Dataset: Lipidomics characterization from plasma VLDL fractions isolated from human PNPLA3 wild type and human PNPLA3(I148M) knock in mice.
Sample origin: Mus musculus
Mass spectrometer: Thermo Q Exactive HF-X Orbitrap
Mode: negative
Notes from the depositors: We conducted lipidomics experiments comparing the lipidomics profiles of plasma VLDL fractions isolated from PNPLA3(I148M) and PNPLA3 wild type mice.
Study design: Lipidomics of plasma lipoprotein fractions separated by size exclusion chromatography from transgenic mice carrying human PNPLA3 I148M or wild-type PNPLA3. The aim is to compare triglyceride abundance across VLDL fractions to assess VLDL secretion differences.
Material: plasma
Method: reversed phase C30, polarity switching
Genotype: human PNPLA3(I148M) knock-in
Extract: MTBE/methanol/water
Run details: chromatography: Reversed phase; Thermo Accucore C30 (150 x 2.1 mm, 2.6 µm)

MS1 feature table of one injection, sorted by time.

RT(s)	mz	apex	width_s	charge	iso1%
1520	356.1196	1.5e5	8	-	-
1520	333.1534	1.4e5	8	-	-
1520	468.8975	1.2e5	4	-	-
1520	792.8610	1.2e5	6	-	-
1520	385.1470	1.1e5	10	-	-
1520	266.9103	1.0e5	9	-	-
1520	219.1096	1.0e5	7	-	-
1520	287.1478	9.8e4	9	-	-
1520	202.9179	9.7e4	52	-	-
1520	425.1413	9.4e4	6	-	-
1520	245.1255	9.4e4	4	-	-
1520	313.1137	8.1e4	6	-	-
1520	412.8526	8.1e4	6	3	118
1520	334.8978	7.4e4	8	-	-
1520	303.1317	7.1e4	11	-	-
1520	399.1623	6.9e4	4	-	-
1520	297.9036	6.8e4	4	-	-
1521	371.1687	2.4e5	8	-	-
1521	357.1530	1.8e5	19	-	-
1521	347.1689	1.8e5	7	-	-
1521	311.0976	1.8e5	5	-	-
1521	400.9099	1.7e5	4	-	-
1521	441.1720	1.4e5	8	-	-
1521	355.1741	1.3e5	7	-	-
1521	318.1421	1.2e5	9	-	-
1521	301.1634	1.2e5	6	-	-
1521	321.1321	1.2e5	7	-	-
1521	345.1534	1.1e5	7	-	-
1521	257.1255	1.1e5	19	-	-
1521	285.9675	1.1e5	10	-	-
1521	604.8729	1.1e5	4	-	-
1521	634.8909	9.9e4	3	-	-
1521	411.2115	9.0e4	3	-	-
1521	216.1123	8.6e4	6	-	-
1521	311.1481	8.3e4	9	-	-
1521	268.9077	7.4e4	7	-	-
1521	297.1685	7.4e4	4	-	-
1521	302.1475	7.3e4	4	-	-
1521	301.5265	7.0e4	17	-	-
1522	430.9286	2.4e5	6	-	-
1522	446.9064	2.1e5	6	-	-
1522	332.9225	2.1e5	5	-	-
1522	439.8888	1.9e5	5	-	-
1522	341.1584	1.9e5	7	-	-
1522	264.9346	1.8e5	9	-	-
1522	327.1428	1.8e5	5	-	-
1522	272.1369	1.6e5	7	-	-
1522	385.1847	1.6e5	6	-	-
1522	427.2065	1.4e5	5	-	-
1522	295.0161	1.3e5	8	-	-
1522	396.8915	1.3e5	5	-	-
1522	514.8934	1.3e5	11	-	-
1522	507.8763	1.3e5	8	-	-
1522	363.0040	1.2e5	10	-	-
1522	498.9165	1.2e5	7	-	-
1522	383.1687	1.2e5	7	-	-
1522	379.1508	1.1e5	6	-	-
1522	373.1476	1.1e5	8	-	-
1522	339.1792	1.1e5	7	-	-
1522	401.1794	1.1e5	9	-	-
1522	443.2018	1.0e5	6	-	-
1522	473.2118	1.0e5	5	-	-
1522	304.1267	9.9e4	20	-	-
1522	323.1476	9.5e4	5	-	-
1522	566.9040	9.5e4	5	-	-
1522	270.1209	9.2e4	10	-	-
1522	384.1643	8.8e4	3	-	-
1522	327.0930	8.7e4	12	-	-
1522	370.1849	8.5e4	6	-	-
1522	361.1848	8.2e4	9	-	-
1522	385.9394	8.0e4	6	-	-
1522	288.1315	8.0e4	6	-	-
1522	343.9952	7.5e4	5	-	-
1522	336.9419	7.4e4	9	-	-
1522	361.1485	6.7e4	20	-	-
1522	472.9171	6.7e4	9	-	-
1523	390.8709	2.5e5	11	1	37
1523	296.1354	2.2e5	6	-	-
1523	475.8092	2.2e5	6	-	-
1523	411.1615	2.0e5	8	-	-
1523	387.1642	1.8e5	6	-	-
1523	369.1534	1.6e5	7	-	-
1523	439.1565	1.6e5	7	-	-
1523	317.9657	1.5e5	8	-	-
1523	315.1428	1.5e5	11	-	-
1523	259.1050	1.5e5	10	-	-
1523	457.2173	1.5e5	5	-	-
1523	328.9043	1.5e5	6	-	-
1523	435.8944	1.4e5	7	-	-
1523	441.1358	1.3e5	7	-	-
1523	373.1849	1.3e5	7	-	-
1523	386.1799	1.3e5	7	-	-
1523	471.2329	1.2e5	5	-	-
1523	402.8850	1.2e5	6	-	-
1523	582.8811	1.0e5	8	-	-
1523	487.2277	9.2e4	4	-	-
1523	372.1643	9.2e4	6	-	-
1523	349.8754	9.1e4	11	-	-
1523	484.1776	8.7e4	8	-	-
1523	404.9289	8.4e4	8	-	-
1523	236.1140	8.2e4	3	-	-
1523	262.9122	7.4e4	4	-	-
1523	227.9003	7.2e4	6	-	-
1524	232.9314	2.3e5	10	-	-
1524	260.9164	2.2e5	6	-	-
1524	229.9159	1.7e5	11	-	-
1524	401.1418	1.3e5	8	-	-
1524	429.1724	1.3e5	11	-	-
1524	441.2221	1.2e5	6	-	-
1524	273.0846	1.2e5	10	-	-
1524	276.9735	1.1e5	4	-	-
1524	439.2068	1.0e5	5	-	-
1524	261.9143	9.7e4	5	-	-
1524	455.2017	9.2e4	5	-	-
1524	398.1794	9.0e4	5	-	-
1524	416.1903	7.9e4	6	-	-
1524	555.2151	7.6e4	3	-	-
1524	235.0847	6.4e4	10	-	-
1524	301.1527	6.3e4	3	-	-
1525	288.9367	2.1e5	6	-	-
1525	245.0892	1.1e5	10	-	-
1525	493.8201	7.9e4	7	-	-
1525	356.9247	7.9e4	4	-	-
1526	250.9811	1.9e5	7	-	-
1526	247.9833	1.9e5	8	-	-
1526	348.8596	1.9e5	5	-	-
1526	227.8942	1.8e5	5	-	-
1526	229.9373	1.4e5	6	-	-
1526	272.9594	1.4e5	9	-	-
1526	217.8653	1.2e5	6	-	-
1526	200.9191	1.2e5	27	-	-
1526	285.9090	8.0e4	7	-	-
1527	259.9361	2.1e5	12	-	-
1527	303.8869	1.1e5	9	-	-
1527	301.8890	1.1e5	16	-	-
1528	288.1402	7.4e4	12	-	-
1529	248.8297	6.0e4	17	-	-
1530	212.9106	2.1e5	13	-	-
1531	208.0725	1.1e5	29	-	-
1533	248.9493	1.4e5	6	-	-
1537	220.8775	2.2e5	4	-	-
1537	216.8795	1.8e5	4	-	-
1537	219.8784	1.7e5	10	-	-
1537	221.8788	1.5e5	10	-	-
1537	224.8800	1.4e5	5	-	-
1537	233.1256	1.4e5	27	-	-
1537	209.9265	1.4e5	4	-	-
1538	224.9456	9.2e4	5	-	-
1540	203.0600	1.3e5	28	-	-
1542	304.8697	2.6e5	7	-	-
1542	299.9192	2.6e5	5	-	-
1542	229.9206	2.6e5	7	-	-
1542	555.8389	2.6e5	7	-	-
1542	252.9165	2.4e5	8	-	-
1542	365.8845	2.4e5	6	-	-
1542	295.8817	1.8e5	8	-	-
1542	273.0342	1.5e5	10	-	-
1542	248.9418	1.3e5	29	-	-
1542	361.8904	1.1e5	7	-	-
1542	226.9001	8.6e4	8	-	-
1543	226.9178	6.2e4	29	-	-
1544	235.0848	6.8e4	6	-	-
1545	285.9091	1.9e5	11	-	-
1545	275.8797	1.1e5	6	-	-
1545	239.9029	1.1e5	7	-	-
1545	322.8870	7.6e4	17	-	-
1545	305.9178	6.2e4	11	-	-
1546	248.7298	7.2e4	8	-	-
1548	440.8894	1.2e5	30	-	-
1549	204.9566	1.0e5	105	-	-
1549	502.8602	9.4e4	21	-	-
1549	301.1139	6.6e4	24	-	-
1550	372.9018	2.5e5	27	-	-
1550	434.8723	1.3e5	21	-	-
1550	570.8474	8.6e4	19	-	-
1550	544.8482	6.3e4	10	-	-
1552	249.0407	1.1e5	8	-	-
1552	508.8765	8.2e4	21	-	-
1553	249.0064	1.0e5	22	-	-
1556	272.8991	6.6e4	76	-	-
1557	248.8976	1.9e5	4	-	-
1558	216.8794	2.3e5	4	-	-
1558	220.8774	2.1e5	5	-	-
1558	219.8784	1.9e5	7	-	-
1558	215.8682	1.7e5	6	-	-
1560	248.9044	2.3e5	29	-	-
1560	249.0021	1.0e5	19	-	-
1560	319.8898	7.6e4	20	-	-
1563	232.9316	1.5e5	8	-	-
1563	250.9811	1.3e5	14	-	-
1564	348.8597	2.0e5	5	-	-
1564	239.9496	2.0e5	5	-	-
1564	293.8853	1.7e5	5	-	-
1564	217.8654	1.4e5	5	-	-
1564	219.8783	1.4e5	5	-	-
1564	216.8796	1.3e5	5	-	-
1564	275.9188	1.1e5	6	-	-
1564	218.8779	9.0e4	4	-	-
1564	307.9374	8.7e4	5	-	-
1564	229.9373	7.0e4	9	-	-
1566	248.9448	9.1e4	37	-	-
1570	249.0426	2.0e5	20	-	-
1577	249.0503	1.2e5	9	-	-
1577	266.9104	5.9e4	35	-	-
1577	248.9012	2.6e5	9	-	-
1577	202.9180	1.8e5	44	-	-
1579	303.9137	1.6e5	4	-	-
1579	227.8944	1.2e5	5	-	-
1579	273.0343	6.3e4	6	-	-
1581	200.9192	1.9e5	52	-	-
1588	249.0425	1.9e5	12	-	-
1590	303.9139	2.4e5	6	-	-
1590	248.9012	2.3e5	13	-	-
1590	215.8683	2.2e5	7	-	-
1590	236.9299	2.0e5	7	-	-
1590	209.9265	9.4e4	6	-	-
1590	299.9192	7.7e4	9	-	-
1590	256.8813	7.4e4	43	-	-
1590	229.9373	5.9e4	17	-	-
1596	248.9973	6.7e4	8	-	-
1602	248.8982	2.0e5	6	-	-
1602	209.9265	1.4e5	5	-	-
1602	232.9317	1.3e5	6	-	-
1602	250.9814	1.2e5	4	-	-
1602	247.9833	1.1e5	4	-	-
1602	239.9030	8.8e4	6	-	-
1602	258.8782	8.0e4	5	-	-
1602	250.8473	6.7e4	6	-	-
1602	326.8659	6.6e4	13	-	-
1602	299.9194	6.4e4	4	-	-
1602	273.0342	6.0e4	8	-	-
1603	224.9440	7.5e4	42	-	-
1605	248.9042	1.9e5	5	-	-
1611	248.9448	7.9e4	10	-	-
1614	249.0490	2.0e5	10	-	-
1614	248.9973	7.7e4	15	-	-
1622	249.0428	2.0e5	13	-	-
1631	225.8972	1.4e5	6	-	-
1631	248.9403	1.1e5	19	-	-
1631	249.0019	1.0e5	11	-	-
1631	303.9140	9.0e4	3	-	-
1633	248.9494	7.9e4	9	-	-
1639	249.0449	2.5e5	7	-	-
1640	249.0488	2.5e5	17	-	-
1640	248.9447	9.7e4	19	-	-
1641	224.9459	7.1e4	35	-	-
1645	248.8979	2.6e5	16	-	-
1647	248.9051	2.0e5	4	-	-
1649	248.9495	9.9e4	16	-	-
1663	248.9973	1.1e5	54	-	-
1664	248.8966	2.0e5	12	-	-
1666	348.8589	1.6e5	7	-	-
1666	232.9314	1.5e5	4	-	-
1666	246.8527	1.5e5	6	-	-
1666	248.8503	1.5e5	5	-	-
1666	299.9193	1.2e5	7	-	-
1666	248.9450	1.2e5	14	-	-
1666	209.9265	1.2e5	5	-	-
1666	390.8723	1.1e5	6	-	-
1666	250.9810	1.1e5	4	-	-
1666	273.0340	9.1e4	6	-	-
1666	214.8791	8.7e4	6	-	-
1666	326.8658	7.8e4	5	-	-
1666	250.8475	6.1e4	23	-	-
1667	390.8218	6.0e4	25	-	-
1675	248.9494	9.7e4	14	-	-
1676	249.0508	1.4e5	4	-	-
1683	224.9468	8.1e4	18	-	-
1687	224.9432	7.6e4	15	-	-
1688	248.7299	6.1e4	28	-	-
1688	269.9169	6.1e4	4	-	-
1691	396.8915	6.2e4	11	-	-
1700	248.9410	1.4e5	36	-	-
1700	335.8917	6.7e4	8	-	-
1700	446.9064	6.0e4	13	-	-
1702	224.9467	8.5e4	13	-	-
1706	236.9295	2.6e5	4	-	-
1706	215.8683	2.6e5	4	-	-
1706	232.9314	2.4e5	5	-	-
1706	390.8714	2.3e5	6	-	-
1706	362.8759	1.8e5	6	-	-
1706	217.8652	1.6e5	6	-	-
1706	250.9810	1.5e5	5	-	-
1706	249.0021	1.5e5	68	-	-
1706	299.9193	1.3e5	4	-	-
1706	209.9267	1.2e5	4	-	-
1706	237.9306	1.0e5	5	-	-
1706	207.8367	7.0e4	8	-	-
1707	248.9053	2.4e5	6	-	-
1712	224.9433	7.6e4	20	-	-
1722	249.0090	7.0e4	10	-	-
1726	248.9371	7.7e4	10	-	-
1727	215.8684	2.3e5	5	-	-
1727	225.8973	2.0e5	4	-	-
1727	348.8585	1.3e5	6	-	-
1727	390.8725	8.5e4	7	-	-
1727	209.9264	6.5e4	13	-	-
1728	248.9538	1.7e5	7	-	-
1729	249.0414	2.5e5	10	-	-
1729	248.7302	6.8e4	24	-	-
